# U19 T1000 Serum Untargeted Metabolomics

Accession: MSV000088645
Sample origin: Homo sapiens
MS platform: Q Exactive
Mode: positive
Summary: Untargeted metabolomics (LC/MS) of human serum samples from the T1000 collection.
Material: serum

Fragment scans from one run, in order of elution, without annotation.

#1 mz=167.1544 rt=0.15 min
mz 84.9599 intens 100 | mz 102.9704 intens 15 | mz 120.9810 intens 4
mz 125.9866 intens 5 | mz 143.9971 intens 6 | mz 167.1545 intens 13

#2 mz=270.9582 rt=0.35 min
mz 80.9481 intens 60 | mz 82.9451 intens 17 | mz 90.9768 intens 4
mz 96.9218 intens 5 | mz 104.9925 intens 18 | mz 116.9923 intens 3
mz 135.0032 intens 100 | mz 136.0065 intens 4 | mz 176.0661 intens 7
mz 203.0534 intens 3 | mz 212.9999 intens 5 | mz 214.0065 intens 4
mz 234.9816 intens 12

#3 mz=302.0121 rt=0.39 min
mz 80.9481 intens 30 | mz 82.9452 intens 4 | mz 110.0713 intens 8
mz 133.9656 intens 4 | mz 135.0034 intens 31 | mz 157.1302 intens 4
mz 176.0662 intens 100 | mz 177.0698 intens 9 | mz 177.1132 intens 3
mz 184.9801 intens 8 | mz 188.8290 intens 3 | mz 294.2676 intens 4

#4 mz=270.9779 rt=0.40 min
mz 80.9481 intens 43 | mz 82.9451 intens 19 | mz 90.9767 intens 9
mz 96.9219 intens 4 | mz 104.9925 intens 29 | mz 116.9926 intens 5
mz 135.0032 intens 100 | mz 136.0068 intens 4 | mz 139.0506 intens 22
mz 140.0345 intens 4 | mz 165.0137 intens 4 | mz 203.0535 intens 6
mz 213.0000 intens 4 | mz 234.9818 intens 8

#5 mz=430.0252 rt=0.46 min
mz 76.9729 intens 3 | mz 80.9481 intens 19 | mz 103.0619 intens 4
mz 104.9925 intens 15 | mz 116.9926 intens 15 | mz 147.0996 intens 3
mz 171.0018 intens 4 | mz 190.8559 intens 3 | mz 196.0350 intens 76
mz 221.0038 intens 22 | mz 262.7051 intens 3 | mz 304.0379 intens 3
mz 317.9497 intens 4 | mz 320.6864 intens 4 | mz 372.0667 intens 100
mz 373.0700 intens 13

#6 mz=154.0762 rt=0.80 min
mz 110.0602 intens 39 | mz 111.0635 intens 100 | mz 112.0644 intens 5
mz 112.0671 intens 3 | mz 154.0755 intens 16

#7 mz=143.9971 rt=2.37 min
mz 72.0811 intens 4 | mz 84.9599 intens 100 | mz 100.1122 intens 25
mz 102.9704 intens 14 | mz 114.1154 intens 21 | mz 120.0238 intens 4
mz 120.9811 intens 4 | mz 121.9664 intens 7

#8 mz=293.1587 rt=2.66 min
mz 90.9767 intens 9 | mz 190.1206 intens 15 | mz 233.1263 intens 100
mz 234.1299 intens 13 | mz 293.1586 intens 71

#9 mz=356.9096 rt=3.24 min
mz 62.0225 intens 4 | mz 85.9539 intens 4 | mz 90.9767 intens 100
mz 91.8910 intens 9 | mz 105.0373 intens 4 | mz 208.1220 intens 5
mz 220.9347 intens 63 | mz 223.0515 intens 5 | mz 288.9227 intens 25
mz 289.9256 intens 5 | mz 303.3681 intens 5 | mz 318.8316 intens 5

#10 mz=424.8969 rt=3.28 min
mz 52.9014 intens 5 | mz 68.0468 intens 5 | mz 80.9481 intens 8
mz 90.9767 intens 100 | mz 91.8910 intens 14 | mz 139.0122 intens 7
mz 220.9347 intens 84 | mz 252.2809 intens 7 | mz 288.9214 intens 37
mz 355.2096 intens 8

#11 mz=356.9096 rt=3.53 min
mz 62.0373 intens 3 | mz 80.9481 intens 5 | mz 90.9767 intens 100
mz 220.9347 intens 78 | mz 224.2266 intens 4 | mz 288.9217 intens 20
mz 341.0906 intens 4

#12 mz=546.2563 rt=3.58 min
mz 151.0753 intens 4 | mz 197.0813 intens 100 | mz 198.0846 intens 10
mz 224.1284 intens 4 | mz 237.1125 intens 6 | mz 264.1018 intens 6
mz 281.1264 intens 4 | mz 312.6592 intens 3 | mz 323.1394 intens 13
mz 324.1420 intens 6 | mz 546.2616 intens 3

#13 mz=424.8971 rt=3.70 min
mz 62.9601 intens 4 | mz 64.9778 intens 4 | mz 80.9479 intens 5
mz 83.9052 intens 4 | mz 90.9767 intens 100 | mz 147.8820 intens 4
mz 220.9346 intens 69 | mz 287.9023 intens 5 | mz 288.9220 intens 33
mz 401.2224 intens 5

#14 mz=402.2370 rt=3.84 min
mz 90.9767 intens 29 | mz 111.0999 intens 10 | mz 123.9727 intens 9
mz 171.9259 intens 10 | mz 174.0919 intens 69 | mz 175.0951 intens 91
mz 176.0978 intens 37 | mz 179.0963 intens 12 | mz 193.8842 intens 10
mz 200.1067 intens 10 | mz 201.1107 intens 16 | mz 220.9343 intens 18
mz 226.1438 intens 17 | mz 227.1465 intens 20 | mz 228.1493 intens 21
mz 231.9582 intens 11 | mz 239.1471 intens 40 | mz 240.1492 intens 27
mz 330.1610 intens 12 | mz 330.7250 intens 11 | mz 345.9505 intens 12
mz 402.2361 intens 100

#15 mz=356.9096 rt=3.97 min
mz 74.0967 intens 4 | mz 90.9767 intens 100 | mz 220.9348 intens 53
mz 288.9217 intens 24

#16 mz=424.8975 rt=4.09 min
mz 80.9481 intens 6 | mz 90.9767 intens 100 | mz 101.0601 intens 14
mz 155.0546 intens 4 | mz 158.9648 intens 5 | mz 220.9346 intens 68
mz 241.8623 intens 4 | mz 273.9451 intens 4 | mz 288.9220 intens 37
mz 344.1383 intens 5 | mz 359.2373 intens 4

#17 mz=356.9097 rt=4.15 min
mz 80.9480 intens 6 | mz 90.9767 intens 100 | mz 91.8913 intens 4
mz 220.9347 intens 61 | mz 288.9222 intens 24

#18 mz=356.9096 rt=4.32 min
mz 80.9481 intens 5 | mz 90.9767 intens 100 | mz 220.9348 intens 73
mz 288.9220 intens 28 | mz 308.2593 intens 3

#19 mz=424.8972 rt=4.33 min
mz 80.9480 intens 5 | mz 88.0202 intens 3 | mz 90.9767 intens 100
mz 107.9676 intens 4 | mz 144.8927 intens 3 | mz 150.1481 intens 3
mz 166.8149 intens 4 | mz 220.9347 intens 63 | mz 288.9221 intens 33
mz 289.9244 intens 4 | mz 296.0589 intens 4 | mz 355.2629 intens 5

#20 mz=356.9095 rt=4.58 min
mz 90.9767 intens 100 | mz 220.9347 intens 69 | mz 221.9371 intens 3
mz 288.9222 intens 26

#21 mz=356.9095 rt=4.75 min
mz 80.9480 intens 8 | mz 90.9767 intens 100 | mz 220.9348 intens 60
mz 288.9218 intens 34

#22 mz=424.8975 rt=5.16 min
mz 80.9481 intens 6 | mz 89.0598 intens 5 | mz 90.9767 intens 100
mz 112.9679 intens 3 | mz 128.0528 intens 3 | mz 178.0731 intens 3
mz 220.9347 intens 59 | mz 288.9220 intens 29 | mz 302.3701 intens 3

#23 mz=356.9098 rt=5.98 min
mz 80.9481 intens 9 | mz 90.9767 intens 100 | mz 95.0857 intens 5
mz 103.0690 intens 4 | mz 175.1939 intens 5 | mz 220.9349 intens 54
mz 288.9222 intens 27

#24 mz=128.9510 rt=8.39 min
mz 77.9990 intens 16 | mz 86.0065 intens 7 | mz 87.0042 intens 100
mz 87.0554 intens 3 | mz 88.9527 intens 7 | mz 96.0094 intens 8
mz 111.9685 intens 5 | mz 112.9669 intens 4 | mz 113.9639 intens 56

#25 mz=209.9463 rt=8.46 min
mz 60.0814 intens 4 | mz 64.0162 intens 19 | mz 84.9599 intens 100
mz 85.9632 intens 17 | mz 86.9559 intens 14 | mz 86.9641 intens 7
mz 88.9529 intens 6 | mz 102.9706 intens 9 | mz 125.9865 intens 16
mz 126.9899 intens 15 | mz 128.0198 intens 7 | mz 139.1231 intens 4
mz 143.9971 intens 21 | mz 145.0003 intens 13 | mz 145.9931 intens 5
mz 146.0301 intens 46 | mz 147.0312 intens 4 | mz 147.9900 intens 5
mz 151.0394 intens 9 | mz 164.0409 intens 5 | mz 168.0772 intens 19
mz 192.1024 intens 8

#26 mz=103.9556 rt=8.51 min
mz 56.9653 intens 5 | mz 58.0656 intens 40 | mz 60.0561 intens 10
mz 60.9581 intens 12 | mz 62.9294 intens 100 | mz 64.9276 intens 5
mz 74.0967 intens 4 | mz 80.9098 intens 3 | mz 81.0144 intens 9
mz 84.9598 intens 5 | mz 86.0603 intens 4 | mz 86.0967 intens 3
